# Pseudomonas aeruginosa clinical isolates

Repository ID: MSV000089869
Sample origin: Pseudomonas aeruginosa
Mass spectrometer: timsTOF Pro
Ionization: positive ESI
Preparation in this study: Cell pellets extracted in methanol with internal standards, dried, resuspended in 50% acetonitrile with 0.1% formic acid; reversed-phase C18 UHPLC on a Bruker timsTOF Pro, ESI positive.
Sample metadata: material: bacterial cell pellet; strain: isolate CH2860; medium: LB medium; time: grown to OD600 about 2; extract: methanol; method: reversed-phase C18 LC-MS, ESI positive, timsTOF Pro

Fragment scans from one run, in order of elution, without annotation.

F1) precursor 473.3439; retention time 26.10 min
peakList:
- [106.064, 12]
- [114.093, 14]
- [143.050, 11]
- [156.090, 10]
- [158.962, 7]
- [227.168, 10]
- [232.116, 7]
- [235.136, 8]
- [252.176, 11]
- [263.151, 8]
- [269.005, 10]
- [269.075, 7]
- [275.126, 8]
- [288.268, 7]
- [364.164, 9]
- [373.188, 7]
- [417.346, 14]
- [473.345, 100]

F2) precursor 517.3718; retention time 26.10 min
peakList:
- [171.108, 4]
- [173.122, 6]
- [176.066, 6]
- [187.086, 11]
- [197.082, 5]
- [222.127, 6]
- [236.141, 6]
- [243.942, 5]
- [244.919, 6]
- [268.170, 5]
- [292.202, 5]
- [320.228, 4]
- [322.255, 6]
- [359.255, 7]
- [396.255, 5]
- [404.327, 4]
- [478.397, 5]
- [517.370, 100]

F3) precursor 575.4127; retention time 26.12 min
peakList:
- [81.070, 4]
- [107.086, 5]
- [128.956, 7]
- [168.007, 5]
- [184.112, 6]
- [208.110, 5]
- [211.134, 5]
- [212.145, 5]
- [213.148, 6]
- [240.174, 12]
- [285.184, 5]
- [307.152, 4]
- [335.215, 5]
- [335.257, 5]
- [347.258, 5]
- [352.206, 5]
- [573.417, 7]
- [575.413, 100]

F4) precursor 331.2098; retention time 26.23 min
peakList:
- [59.044, 6]
- [71.987, 8]
- [93.059, 6]
- [97.066, 9]
- [128.063, 6]
- [134.099, 6]
- [157.088, 12]
- [158.100, 9]
- [171.100, 6]
- [184.114, 10]
- [194.117, 7]
- [258.129, 6]
- [298.147, 7]
- [299.151, 13]
- [301.173, 15]
- [302.174, 9]
- [315.184, 10]
- [331.210, 100]

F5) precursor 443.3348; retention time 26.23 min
peakList:
- [70.075, 5]
- [133.070, 5]
- [134.098, 5]
- [160.102, 7]
- [186.137, 3]
- [190.067, 3]
- [230.196, 5]
- [243.842, 4]
- [262.826, 3]
- [288.174, 3]
- [301.269, 3]
- [308.108, 2]
- [311.156, 3]
- [357.246, 4]
- [375.238, 4]
- [401.284, 3]
- [413.389, 3]
- [443.335, 100]

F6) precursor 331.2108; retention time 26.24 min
peakList:
- [98.982, 13]
- [113.062, 6]
- [118.050, 5]
- [128.955, 5]
- [145.077, 9]
- [145.088, 4]
- [158.098, 5]
- [158.107, 6]
- [159.041, 6]
- [170.099, 6]
- [182.095, 6]
- [194.115, 14]
- [255.121, 4]
- [274.148, 5]
- [285.137, 4]
- [299.148, 12]
- [301.178, 5]
- [331.211, 100]

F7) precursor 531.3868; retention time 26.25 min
peakList:
- [90.977, 6]
- [106.951, 2]
- [149.135, 3]
- [158.962, 3]
- [159.967, 3]
- [176.142, 3]
- [196.116, 3]
- [222.125, 2]
- [238.159, 4]
- [268.203, 5]
- [277.139, 3]
- [278.194, 3]
- [300.181, 2]
- [327.218, 2]
- [365.313, 3]
- [529.467, 2]
- [529.555, 2]
- [531.386, 100]

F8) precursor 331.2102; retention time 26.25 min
peakList:
- [90.095, 7]
- [96.017, 6]
- [98.984, 10]
- [124.090, 5]
- [133.030, 6]
- [144.081, 7]
- [170.097, 5]
- [171.106, 6]
- [173.096, 5]
- [193.082, 4]
- [194.095, 6]
- [194.113, 6]
- [206.081, 4]
- [261.152, 8]
- [276.159, 4]
- [302.173, 8]
- [303.174, 8]
- [331.210, 100]

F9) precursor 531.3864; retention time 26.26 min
peakList:
- [174.126, 7]
- [185.071, 14]
- [185.114, 6]
- [187.056, 5]
- [197.122, 4]
- [211.116, 5]
- [216.919, 9]
- [224.143, 6]
- [292.204, 8]
- [334.181, 6]
- [346.258, 4]
- [347.153, 3]
- [358.216, 5]
- [403.318, 5]
- [404.331, 10]
- [460.395, 7]
- [501.428, 5]
- [531.386, 100]

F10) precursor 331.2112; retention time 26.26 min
peakList:
- [59.059, 8]
- [77.013, 13]
- [95.085, 9]
- [104.973, 9]
- [158.095, 22]
- [184.113, 8]
- [198.143, 6]
- [200.075, 8]
- [210.093, 9]
- [220.146, 8]
- [222.126, 22]
- [224.143, 8]
- [285.069, 8]
- [300.153, 7]
- [301.167, 11]
- [302.170, 7]
- [324.713, 10]
- [331.210, 100]

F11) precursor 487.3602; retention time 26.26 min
peakList:
- [59.060, 9]
- [81.018, 19]
- [94.025, 5]
- [95.038, 4]
- [149.022, 4]
- [165.114, 10]
- [166.118, 3]
- [167.124, 4]
- [194.116, 13]
- [210.122, 3]
- [211.112, 4]
- [241.104, 4]
- [276.175, 5]
- [321.245, 6]
- [332.237, 8]
- [344.332, 5]
- [454.780, 4]
- [487.360, 100]

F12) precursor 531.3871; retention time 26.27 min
peakList:
- [90.977, 10]
- [94.028, 4]
- [185.121, 4]
- [192.096, 5]
- [195.101, 4]
- [195.121, 4]
- [196.111, 4]
- [277.108, 3]
- [280.201, 4]
- [292.212, 5]
- [299.048, 3]
- [360.274, 3]
- [472.395, 4]
- [488.424, 4]
- [491.428, 4]
- [496.823, 3]
- [529.460, 4]
- [531.386, 100]

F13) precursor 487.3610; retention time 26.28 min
peakList:
- [81.018, 5]
- [90.976, 3]
- [136.073, 4]
- [150.126, 4]
- [158.966, 3]
- [165.111, 8]
- [166.121, 4]
- [193.086, 4]
- [194.114, 6]
- [218.014, 4]
- [224.145, 3]
- [228.176, 4]
- [237.144, 3]
- [238.159, 3]
- [244.132, 3]
- [274.155, 3]
- [278.186, 3]
- [487.361, 100]

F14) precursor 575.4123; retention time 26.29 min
peakList:
- [69.072, 6]
- [121.081, 5]
- [133.088, 6]
- [133.102, 5]
- [209.084, 4]
- [224.145, 6]
- [275.123, 5]
- [324.268, 5]
- [336.269, 9]
- [352.294, 4]
- [361.277, 5]
- [364.209, 7]
- [463.412, 4]
- [469.366, 5]
- [477.427, 4]
- [518.468, 5]
- [573.522, 11]
- [575.414, 100]

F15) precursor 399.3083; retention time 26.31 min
peakList:
- [71.084, 6]
- [81.018, 37]
- [90.977, 16]
- [98.104, 10]
- [101.073, 7]
- [111.079, 5]
- [134.102, 9]
- [166.111, 8]
- [194.123, 9]
- [219.171, 6]
- [223.088, 7]
- [226.950, 5]
- [236.124, 6]
- [267.121, 9]
- [283.136, 7]
- [284.131, 7]
- [295.083, 7]
- [399.308, 100]

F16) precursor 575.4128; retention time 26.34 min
peakList:
- [172.106, 6]
- [174.132, 5]
- [180.079, 7]
- [186.114, 6]
- [208.108, 6]
- [210.138, 6]
- [217.187, 5]
- [250.157, 5]
- [251.169, 6]
- [291.155, 7]
- [306.216, 5]
- [307.229, 6]
- [348.269, 6]
- [365.217, 5]
- [368.329, 9]
- [474.415, 5]
- [573.517, 7]
- [575.412, 100]

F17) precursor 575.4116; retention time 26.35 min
peakList:
- [129.990, 7]
- [157.090, 7]
- [173.117, 7]
- [175.034, 10]
- [184.109, 10]
- [197.127, 7]
- [199.136, 7]
- [223.128, 8]
- [226.153, 7]
- [237.151, 13]
- [238.159, 14]
- [248.141, 6]
- [264.174, 7]
- [334.252, 8]
- [338.284, 10]
- [392.335, 8]
- [573.528, 8]
- [575.413, 100]

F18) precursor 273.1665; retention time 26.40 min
peakList:
- [62.928, 3]
- [70.063, 5]
- [91.055, 7]
- [115.058, 3]
- [142.066, 4]
- [159.069, 12]
- [162.992, 5]
- [168.987, 4]
- [173.079, 4]
- [174.986, 2]
- [176.984, 4]
- [186.011, 4]
- [186.135, 9]
- [197.120, 4]
- [273.168, 100]

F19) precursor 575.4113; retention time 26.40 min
peakList:
- [90.063, 6]
- [158.096, 6]
- [174.127, 5]
- [213.150, 5]
- [228.175, 6]
- [252.136, 5]
- [252.174, 5]
- [264.174, 9]
- [280.189, 6]
- [285.246, 5]
- [317.102, 4]
- [382.350, 4]
- [393.337, 5]
- [434.282, 5]
- [541.316, 5]
- [573.399, 9]
- [573.523, 15]
- [575.413, 100]

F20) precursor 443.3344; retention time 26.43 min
peakList:
- [58.994, 5]
- [62.981, 6]
- [131.087, 8]
- [174.127, 5]
- [191.029, 3]
- [196.114, 5]
- [217.159, 8]
- [271.125, 5]
- [284.898, 3]
- [323.160, 3]
- [324.996, 3]
- [357.225, 3]
- [403.173, 3]
- [443.334, 100]

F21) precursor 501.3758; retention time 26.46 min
peakList:
- [90.976, 6]
- [133.086, 6]
- [162.049, 8]
- [163.150, 7]
- [170.155, 7]
- [204.173, 8]
- [205.184, 11]
- [212.147, 7]
- [227.955, 5]
- [235.129, 5]
- [237.108, 9]
- [265.140, 8]
- [291.202, 5]
- [325.171, 6]
- [360.159, 8]
- [424.332, 9]
- [428.328, 11]
- [501.378, 100]

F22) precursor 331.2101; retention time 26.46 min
peakList:
- [55.053, 7]
- [83.085, 7]
- [128.953, 11]
- [174.131, 4]
- [175.035, 6]
- [184.116, 4]
- [189.078, 5]
- [194.121, 6]
- [211.135, 4]
- [215.098, 4]
- [243.105, 4]
- [246.128, 8]
- [260.130, 6]
- [267.104, 4]
- [287.036, 6]
- [287.156, 4]
- [328.281, 4]
- [331.210, 100]

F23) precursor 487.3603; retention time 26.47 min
peakList:
- [62.981, 4]
- [150.089, 5]
- [156.953, 7]
- [158.964, 4]
- [165.116, 4]
- [188.957, 4]
- [192.107, 3]
- [194.115, 24]
- [205.096, 5]
- [208.113, 4]
- [210.108, 3]
- [210.122, 4]
- [217.041, 4]
- [316.207, 3]
- [385.264, 5]
- [386.291, 3]
- [445.298, 3]
- [487.360, 100]

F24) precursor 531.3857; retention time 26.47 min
peakList:
- [90.977, 7]
- [120.082, 3]
- [158.964, 6]
- [174.127, 4]
- [202.067, 5]
- [222.131, 9]
- [245.119, 4]
- [278.187, 4]
- [283.033, 4]
- [307.226, 5]
- [312.038, 3]
- [332.229, 3]
- [335.264, 5]
- [348.266, 6]
- [362.284, 5]
- [529.374, 4]
- [529.402, 4]
- [531.386, 100]

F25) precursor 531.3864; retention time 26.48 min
peakList:
- [90.978, 8]
- [158.962, 4]
- [168.047, 3]
- [169.090, 4]
- [187.082, 7]
- [191.076, 5]
- [220.111, 3]
- [223.132, 3]
- [236.142, 3]
- [245.136, 3]
- [261.048, 3]
- [334.260, 3]
- [351.285, 3]
- [409.225, 3]
- [467.305, 4]
- [496.327, 6]
- [500.428, 3]
- [531.387, 100]

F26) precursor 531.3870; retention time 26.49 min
peakList:
- [91.980, 6]
- [132.099, 7]
- [158.963, 4]
- [209.120, 4]
- [247.136, 4]
- [256.134, 6]
- [258.958, 7]
- [262.161, 4]
- [299.244, 5]
- [327.082, 4]
- [327.139, 5]
- [346.245, 4]
- [383.265, 6]
- [406.342, 5]
- [442.435, 4]
- [490.430, 6]
- [529.491, 4]
- [531.385, 100]

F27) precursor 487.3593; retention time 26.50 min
peakList:
- [81.020, 15]
- [94.028, 4]
- [115.075, 6]
- [122.057, 9]
- [145.100, 4]
- [165.112, 13]
- [173.110, 4]
- [194.114, 26]
- [204.085, 5]
- [211.137, 6]
- [217.044, 4]
- [217.083, 4]
- [246.133, 4]
- [248.143, 5]
- [352.246, 4]
- [386.291, 4]
- [485.490, 5]
- [487.360, 100]

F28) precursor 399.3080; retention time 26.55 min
peakList:
- [59.060, 7]
- [81.018, 16]
- [94.026, 6]
- [98.061, 6]
- [102.130, 8]
- [112.113, 4]
- [118.991, 6]
- [129.989, 4]
- [166.121, 6]
- [184.111, 6]
- [198.125, 5]
- [210.120, 6]
- [245.163, 4]
- [260.139, 6]
- [341.198, 5]
- [369.835, 8]
- [375.161, 6]
- [399.311, 100]

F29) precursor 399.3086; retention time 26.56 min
peakList:
- [81.018, 13]
- [82.023, 3]
- [94.024, 2]
- [108.041, 5]
- [122.059, 4]
- [158.096, 5]
- [165.116, 5]
- [170.052, 5]
- [213.010, 3]
- [220.139, 3]
- [229.776, 3]
- [265.105, 4]
- [289.129, 2]
- [339.185, 10]
- [351.187, 5]
- [399.308, 100]

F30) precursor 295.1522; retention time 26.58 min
peakList:
- [64.978, 4]
- [90.977, 100]
- [91.980, 9]
- [123.041, 11]
- [158.096, 3]
- [158.965, 21]
- [177.087, 3]

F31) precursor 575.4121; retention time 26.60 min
peakList:
- [69.068, 6]
- [93.070, 5]
- [135.004, 4]
- [151.095, 7]
- [187.086, 6]
- [195.121, 5]
- [199.134, 7]
- [208.117, 6]
- [267.196, 10]
- [293.210, 7]
- [296.145, 5]
- [359.207, 6]
- [363.301, 5]
- [364.215, 7]
- [409.387, 5]
- [573.379, 6]
- [573.518, 9]
- [575.412, 100]

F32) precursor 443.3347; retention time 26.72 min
peakList:
- [82.945, 6]
- [90.976, 5]
- [101.070, 4]
- [153.053, 8]
- [156.954, 4]
- [200.972, 5]
- [222.131, 4]
- [253.103, 4]
- [307.042, 4]
- [352.155, 4]
- [398.148, 5]
- [407.362, 3]
- [443.334, 100]

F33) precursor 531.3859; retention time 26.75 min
peakList:
- [85.102, 4]
- [90.982, 6]
- [98.100, 4]
- [150.043, 6]
- [183.103, 7]
- [191.038, 4]
- [194.115, 3]
- [208.114, 4]
- [212.143, 7]
- [236.150, 3]
- [260.937, 3]
- [280.210, 4]
- [310.157, 4]
- [323.254, 6]
- [365.214, 4]
- [487.410, 4]
- [529.466, 7]
- [531.388, 100]

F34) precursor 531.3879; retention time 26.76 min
peakList:
- [90.977, 5]
- [105.069, 5]
- [158.097, 7]
- [184.080, 4]
- [198.123, 9]
- [209.117, 4]
- [228.173, 5]
- [242.188, 4]
- [348.265, 4]
- [350.244, 5]
- [350.290, 4]
- [351.290, 4]
- [375.283, 5]
- [419.353, 5]
- [420.361, 3]
- [488.420, 11]
- [529.440, 4]
- [531.387, 100]

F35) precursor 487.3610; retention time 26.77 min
peakList:
- [94.028, 9]
- [108.044, 3]
- [150.089, 9]
- [158.097, 4]
- [158.967, 6]
- [160.111, 6]
- [165.114, 4]
- [166.114, 4]
- [181.102, 3]
- [184.984, 3]
- [194.119, 13]
- [209.124, 4]
- [218.193, 4]
- [224.141, 3]
- [226.955, 3]
- [317.206, 5]
- [318.184, 4]
- [487.361, 100]

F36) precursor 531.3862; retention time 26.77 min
peakList:
- [89.060, 6]
- [93.073, 7]
- [112.115, 6]
- [119.085, 5]
- [148.112, 6]
- [149.118, 8]
- [150.012, 9]
- [179.112, 6]
- [210.128, 6]
- [247.132, 5]
- [296.239, 6]
- [304.207, 6]
- [331.193, 7]
- [334.255, 5]
- [361.269, 6]
- [362.285, 7]
- [529.402, 6]
- [531.387, 100]

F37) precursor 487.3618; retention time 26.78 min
peakList:
- [80.946, 5]
- [81.018, 18]
- [122.094, 3]
- [158.963, 4]
- [162.125, 4]
- [172.115, 4]
- [194.118, 11]
- [205.121, 4]
- [212.143, 4]
- [216.926, 4]
- [262.156, 3]
- [276.180, 5]
- [282.901, 3]
- [359.261, 2]
- [404.332, 3]
- [456.456, 2]
- [485.395, 3]
- [487.361, 100]

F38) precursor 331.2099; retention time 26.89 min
peakList:
- [98.982, 8]
- [115.053, 9]
- [129.989, 8]
- [134.096, 6]
- [156.084, 4]
- [158.094, 13]
- [161.994, 4]
- [191.062, 7]
- [194.113, 8]
- [238.156, 6]
- [264.133, 6]
- [265.110, 6]
- [286.147, 6]
- [301.167, 6]
- [310.162, 5]
- [315.189, 14]
- [316.189, 6]
- [331.211, 100]

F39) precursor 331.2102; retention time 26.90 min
peakList:
- [86.096, 4]
- [98.984, 11]
- [104.971, 2]
- [131.961, 4]
- [134.968, 4]
- [158.098, 6]
- [168.098, 3]
- [171.107, 9]
- [194.116, 10]
- [195.103, 4]
- [202.044, 4]
- [246.123, 5]
- [274.154, 3]
- [287.151, 5]
- [301.177, 3]
- [302.171, 4]
- [316.195, 7]
- [331.211, 100]

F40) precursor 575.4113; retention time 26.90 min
peakList:
- [82.071, 5]
- [98.919, 4]
- [122.096, 4]
- [177.059, 5]
- [187.124, 5]
- [189.071, 5]
- [212.149, 7]
- [213.134, 5]
- [226.156, 4]
- [241.085, 4]
- [257.213, 4]
- [266.190, 5]
- [310.250, 5]
- [368.332, 4]
- [430.352, 4]
- [492.463, 4]
- [573.520, 8]
- [575.413, 100]

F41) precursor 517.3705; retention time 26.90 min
peakList:
- [126.132, 6]
- [175.940, 6]
- [176.068, 5]
- [177.067, 7]
- [186.128, 6]
- [204.175, 6]
- [210.129, 5]
- [223.130, 7]
- [233.016, 7]
- [235.135, 5]
- [265.176, 6]
- [268.204, 6]
- [291.196, 8]
- [318.220, 5]
- [451.228, 5]
- [472.386, 5]
- [475.389, 5]
- [517.371, 100]

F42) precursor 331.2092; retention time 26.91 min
peakList:
- [125.057, 10]
- [134.104, 8]
- [156.083, 6]
- [157.088, 7]
- [158.099, 13]
- [171.104, 4]
- [184.111, 12]
- [223.135, 7]
- [238.159, 9]
- [260.132, 6]
- [263.046, 9]
- [285.257, 7]
- [286.145, 4]
- [301.172, 5]
- [303.226, 11]
- [315.117, 8]
- [315.186, 13]
- [331.211, 100]

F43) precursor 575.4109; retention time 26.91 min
peakList:
- [148.114, 5]
- [183.946, 5]
- [195.122, 6]
- [208.110, 4]
- [214.160, 9]
- [217.184, 6]
- [227.076, 4]
- [269.245, 4]
- [289.023, 6]
- [297.239, 5]
- [305.142, 5]
- [316.157, 4]
- [352.296, 4]
- [376.300, 8]
- [446.214, 4]
- [462.411, 4]
- [573.519, 9]
- [575.412, 100]

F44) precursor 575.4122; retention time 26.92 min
peakList:
- [45.034, 6]
- [52.998, 6]
- [55.053, 6]
- [59.059, 5]
- [89.059, 6]
- [174.126, 5]
- [175.033, 5]
- [196.111, 4]
- [281.216, 5]
- [294.219, 5]
- [308.232, 5]
- [309.246, 6]
- [341.207, 5]
- [366.308, 5]
- [432.360, 5]
- [463.430, 6]
- [573.520, 8]
- [575.413, 100]

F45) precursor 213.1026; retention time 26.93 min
peakList:
- [63.020, 5]
- [93.058, 5]
- [116.051, 6]
- [118.063, 6]
- [120.080, 5]
- [141.058, 6]
- [144.083, 11]
- [151.043, 5]
- [155.058, 6]
- [168.068, 5]
- [169.076, 55]
- [170.084, 40]
- [171.086, 5]
- [182.084, 6]
- [183.094, 6]
- [198.077, 25]
- [199.079, 12]
- [213.101, 100]

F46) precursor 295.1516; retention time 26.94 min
peakList:
- [90.976, 100]
- [123.043, 11]
- [158.964, 16]
- [179.107, 3]
- [226.951, 7]
- [237.106, 6]

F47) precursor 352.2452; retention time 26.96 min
peakList:
- [80.948, 6]
- [81.018, 100]
- [94.026, 10]
- [95.028, 6]
- [100.074, 4]
- [108.041, 17]
- [123.042, 11]
- [149.112, 5]
- [151.094, 6]
- [158.098, 4]
- [165.111, 30]
- [167.124, 4]
- [174.129, 4]
- [194.115, 18]
- [195.118, 8]
- [210.112, 11]
- [211.112, 6]
- [214.913, 4]

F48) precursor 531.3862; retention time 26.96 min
peakList:
- [89.059, 9]
- [90.976, 7]
- [109.103, 6]
- [185.072, 11]
- [189.991, 5]
- [191.029, 6]
- [210.994, 5]
- [231.078, 6]
- [237.153, 6]
- [250.157, 7]
- [308.236, 5]
- [310.253, 5]
- [319.217, 5]
- [446.380, 6]
- [460.297, 5]
- [464.385, 8]
- [488.430, 5]
- [531.387, 100]

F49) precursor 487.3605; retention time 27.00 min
peakList:
- [80.945, 4]
- [81.018, 16]
- [90.981, 6]
- [165.112, 4]
- [181.066, 4]
- [181.083, 4]
- [190.099, 5]
- [194.094, 4]
- [194.118, 18]
- [226.953, 4]
- [275.087, 4]
- [306.235, 3]
- [343.216, 4]
- [388.306, 5]
- [405.295, 3]
- [419.289, 3]
- [430.251, 4]
- [487.362, 100]

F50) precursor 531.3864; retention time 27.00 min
peakList:
- [121.100, 5]
- [132.989, 6]
- [158.092, 5]
- [158.964, 15]
- [196.115, 7]
- [203.148, 4]
- [208.116, 10]
- [209.120, 3]
- [222.132, 5]
- [223.133, 5]
- [225.146, 5]
- [226.950, 5]
- [236.148, 5]
- [264.174, 5]
- [266.106, 6]
- [274.083, 4]
- [428.328, 3]
- [531.388, 100]

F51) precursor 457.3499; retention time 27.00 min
peakList:
- [62.980, 9]
- [71.086, 13]
- [87.054, 7]
- [101.068, 7]
- [119.074, 9]
- [132.102, 9]
- [134.101, 10]
- [144.080, 12]
- [156.140, 7]
- [176.142, 6]
- [177.153, 7]
- [210.107, 8]
- [290.175, 7]
- [304.116, 7]
- [342.314, 8]
- [367.806, 12]
- [417.320, 7]
- [457.349, 100]

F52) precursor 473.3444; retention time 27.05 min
peakList:
- [58.064, 10]
- [85.996, 6]
- [90.976, 11]
- [98.095, 5]
- [135.007, 4]
- [161.070, 5]
- [174.115, 10]
- [195.105, 8]
- [211.133, 4]
- [219.101, 4]
- [222.129, 5]
- [224.145, 5]
- [236.144, 7]
- [278.189, 9]
- [316.169, 5]
- [337.039, 5]
- [384.160, 4]
- [473.345, 100]

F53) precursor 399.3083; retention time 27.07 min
peakList:
- [59.060, 3]
- [81.018, 6]
- [90.975, 10]
- [102.129, 13]
- [150.079, 6]
- [166.120, 4]
- [210.113, 5]
- [210.127, 7]
- [235.150, 4]
- [241.104, 3]
- [301.168, 2]
- [310.283, 3]
- [339.189, 4]
- [342.186, 3]
- [369.193, 4]
- [369.841, 7]
- [399.308, 100]

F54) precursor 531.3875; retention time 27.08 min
peakList:
- [81.068, 4]
- [90.977, 6]
- [112.049, 3]
- [158.966, 4]
- [160.114, 6]
- [171.100, 6]
- [206.123, 4]
- [251.162, 4]
- [252.174, 6]
- [266.139, 4]
- [278.190, 4]
- [294.220, 4]
- [302.173, 4]
- [348.269, 4]
- [403.312, 5]
- [416.329, 4]
- [529.463, 6]
- [531.387, 100]

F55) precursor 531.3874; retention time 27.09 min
peakList:
- [90.977, 11]
- [122.095, 3]
- [158.968, 4]
- [180.045, 5]
- [195.105, 3]
- [203.160, 4]
- [212.143, 4]
- [256.108, 4]
- [278.187, 3]
- [290.191, 4]
- [295.224, 3]
- [317.108, 4]
- [318.189, 3]
- [320.236, 3]
- [347.170, 4]
- [402.308, 4]
- [465.318, 3]
- [531.387, 100]

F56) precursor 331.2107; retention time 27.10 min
peakList:
- [121.014, 13]
- [123.056, 10]
- [134.099, 7]
- [144.085, 9]
- [149.125, 10]
- [157.088, 17]
- [158.099, 12]
- [171.106, 6]
- [175.129, 10]
- [194.125, 13]
- [263.029, 6]
- [273.146, 7]
- [276.162, 6]
- [285.137, 11]
- [299.152, 8]
- [300.158, 7]
- [301.166, 17]
- [331.211, 100]

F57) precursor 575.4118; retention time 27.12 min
peakList:
- [45.032, 6]
- [57.071, 6]
- [83.085, 5]
- [155.141, 4]
- [157.092, 4]
- [170.095, 5]
- [174.128, 7]
- [184.115, 8]
- [210.125, 4]
- [216.181, 5]
- [253.180, 5]
- [280.206, 9]
- [334.248, 5]
- [371.247, 4]
- [421.367, 6]
- [477.420, 7]
- [573.520, 8]
- [575.413, 100]

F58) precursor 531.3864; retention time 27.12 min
peakList:
- [91.055, 5]
- [134.098, 4]
- [140.029, 4]
- [158.966, 6]
- [165.092, 4]
- [185.074, 4]
- [201.147, 5]
- [204.085, 4]
- [226.156, 4]
- [262.157, 8]
- [303.141, 4]
- [346.248, 5]
- [362.279, 4]
- [411.245, 4]
- [430.342, 4]
- [502.815, 5]
- [529.457, 5]
- [531.387, 100]

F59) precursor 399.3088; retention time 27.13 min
peakList:
- [81.018, 34]
- [90.978, 8]
- [94.026, 6]
- [102.127, 7]
- [128.053, 5]
- [131.085, 6]
- [158.969, 3]
- [165.112, 5]
- [200.947, 6]
- [212.143, 3]
- [215.029, 6]
- [275.168, 4]
- [284.234, 6]
- [295.684, 9]
- [383.255, 4]
- [384.344, 6]
- [399.308, 100]

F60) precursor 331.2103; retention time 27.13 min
peakList:
- [62.927, 7]
- [95.085, 11]
- [98.984, 8]
- [154.064, 11]
- [156.084, 14]
- [158.096, 12]
- [159.098, 8]
- [168.084, 7]
- [174.990, 9]
- [195.117, 7]
- [196.979, 9]
- [209.120, 7]
- [229.104, 9]
- [275.150, 8]
- [300.153, 8]
- [301.167, 8]
- [302.173, 13]
- [331.211, 100]
